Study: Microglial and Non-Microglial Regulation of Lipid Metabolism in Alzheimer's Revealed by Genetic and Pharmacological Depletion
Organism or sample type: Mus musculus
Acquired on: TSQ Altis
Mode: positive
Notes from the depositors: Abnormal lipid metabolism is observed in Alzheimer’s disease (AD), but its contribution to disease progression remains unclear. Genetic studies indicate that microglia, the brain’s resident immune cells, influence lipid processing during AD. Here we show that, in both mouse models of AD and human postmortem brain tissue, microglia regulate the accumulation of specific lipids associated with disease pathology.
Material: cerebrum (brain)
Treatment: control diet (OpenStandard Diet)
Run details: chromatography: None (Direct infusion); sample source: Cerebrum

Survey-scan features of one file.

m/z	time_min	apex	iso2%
573.9	0.17	5.4e4	-
507.2	0.18	1.7e5	-
438.0	0.18	1.5e5	-
448.3	0.18	1.4e5	-
463.2	0.18	1.2e5	-
478.2	0.18	9.4e4	-
480.1	0.18	9.1e4	-
302.1	0.20	4.2e5	-
470.2	0.20	1.5e5	-
417.2	0.20	1.3e5	-
418.2	0.20	1.1e5	-
378.4	0.20	1.0e5	-
555.1	0.20	1.0e5	-
450.3	0.21	4.8e5	-
451.2	0.21	3.0e5	-
162.0	0.21	2.5e5	-
264.1	0.21	2.3e5	-
564.3	0.21	1.9e5	-
565.2	0.21	1.3e5	-
512.6	0.21	9.4e4	-
425.7	0.21	8.2e4	-
413.5	0.21	6.9e4	-
599.5	0.21	3.2e4	-
417.9	0.21	2.1e4	-
385.2	0.23	5.1e5	-
277.0	0.23	4.2e5	-
295.1	0.23	3.1e5	-
527.3	0.23	1.4e5	-
428.2	0.23	1.3e5	-
526.2	0.23	1.3e5	-
528.2	0.23	1.1e5	-
160.0	0.23	8.0e4	-
535.3	0.23	7.0e4	-
594.4	0.23	5.9e4	-
468.9	0.23	5.2e4	-
357.7	0.23	4.4e4	-
575.0	0.23	3.2e4	-
553.0	0.23	2.7e4	-
542.5	0.23	1.9e4	-
383.1	0.24	4.3e5	-
468.2	0.24	1.0e5	-
538.6	0.24	6.8e4	-
499.3	0.24	6.4e4	-
435.8	0.24	3.9e4	-
579.7	0.24	3.1e4	-
498.5	0.24	3.0e4	-
560.9	0.24	2.7e4	-
215.0	0.26	3.2e5	-
307.1	0.26	2.8e5	-
214.1	0.26	2.7e5	-
249.1	0.26	2.7e5	-
216.0	0.26	1.2e5	-
598.3	0.26	1.0e5	-
153.9	0.26	6.0e4	-
405.8	0.26	3.9e4	-
446.2	0.27	3.0e5	-
344.1	0.27	1.4e5	-
443.2	0.27	1.4e5	-
562.3	0.27	9.8e4	-
248.1	0.27	6.8e4	-
444.7	0.27	6.7e4	-
482.4	0.27	3.0e4	-
461.7	0.27	2.4e4	-
265.1	0.29	6.6e5	-
219.0	0.29	5.6e5	-
580.2	0.29	1.3e5	-
579.3	0.29	1.2e5	-
410.2	0.29	9.5e4	-
485.1	0.29	9.3e4	-
342.2	0.29	7.0e4	-
440.1	0.29	6.2e4	-
538.3	0.30	1.6e5	-
218.0	0.30	1.5e5	-
543.2	0.30	1.3e5	-
411.1	0.30	1.1e5	-
462.3	0.30	6.4e4	-
387.7	0.30	4.4e4	-
546.8	0.30	4.0e4	-
383.1	0.32	2.6e5	-
389.1	0.32	1.5e5	-
386.2	0.32	1.3e5	-
387.0	0.32	1.3e5	-
576.3	0.32	1.2e5	-
486.9	0.32	5.4e4	-
436.8	0.32	3.6e4	-
559.9	0.32	2.5e4	-
301.0	0.33	2.7e6	-
381.2	0.33	4.7e5	-
300.1	0.33	2.7e5	-
423.2	0.33	2.5e5	-
435.2	0.33	1.2e5	-
436.3	0.33	6.8e4	-
354.1	0.33	6.5e4	-
356.0	0.33	5.1e4	-
276.1	0.33	5.0e4	-
470.2	0.33	4.8e4	-
466.5	0.33	3.7e4	-
431.9	0.33	3.0e4	-
215.0	0.35	3.6e5	-
339.1	0.35	3.6e5	-
216.0	0.35	1.6e5	-
406.2	0.35	1.2e5	-
483.2	0.35	1.1e5	-
334.1	0.35	8.1e4	-
453.2	0.35	7.6e4	-
488.7	0.35	2.4e4	-
168.2	0.35	1.8e4	-
159.0	0.36	6.3e5	-
393.2	0.36	5.7e5	-
392.1	0.36	3.5e5	-
487.4	0.36	6.1e4	-
271.1	0.38	6.6e5	-
225.0	0.38	2.9e5	-
404.1	0.38	2.4e5	-
447.2	0.38	2.2e5	-
448.2	0.38	1.9e5	-
446.4	0.38	1.7e5	-
443.2	0.38	1.2e5	-
270.2	0.38	1.2e5	-
593.6	0.38	6.6e4	-
154.0	0.38	5.7e4	-
413.9	0.38	4.3e4	-
460.3	0.38	2.4e4	-
257.1	0.39	5.0e5	-
291.1	0.39	2.0e5	-
408.1	0.39	1.2e5	-
407.4	0.39	1.0e5	-
387.4	0.39	5.8e4	-
201.0	0.41	2.9e5	-
474.2	0.41	2.5e5	-
479.3	0.41	2.1e5	-
475.0	0.41	1.7e5	-
324.2	0.41	1.7e5	-
473.4	0.41	8.9e4	-
475.5	0.41	6.4e4	-
596.9	0.41	3.9e4	-
573.6	0.41	3.1e4	-
409.9	0.41	2.4e4	-
367.1	0.42	5.3e5	-
273.1	0.42	4.1e5	-
395.1	0.42	2.5e5	-
233.9	0.42	1.3e5	-
575.3	0.42	1.2e5	-
484.2	0.42	1.2e5	-
555.5	0.42	8.1e4	-
398.0	0.42	6.1e4	-
295.1	0.44	1.1e6	-
476.2	0.44	1.1e5	-
571.8	0.44	2.5e4	-
197.0	0.45	1.0e6	-
425.2	0.45	8.7e5	-
335.1	0.45	5.8e5	-
426.2	0.45	4.3e5	-
424.3	0.45	2.3e5	-
580.0	0.45	4.7e4	-
468.2	0.45	4.5e4	-
582.6	0.45	2.3e4	-
431.2	0.47	4.9e5	-
293.1	0.47	4.9e5	-
430.2	0.47	4.5e5	-
432.2	0.47	3.1e5	-
514.0	0.47	6.5e4	-
552.2	0.48	1.2e5	-
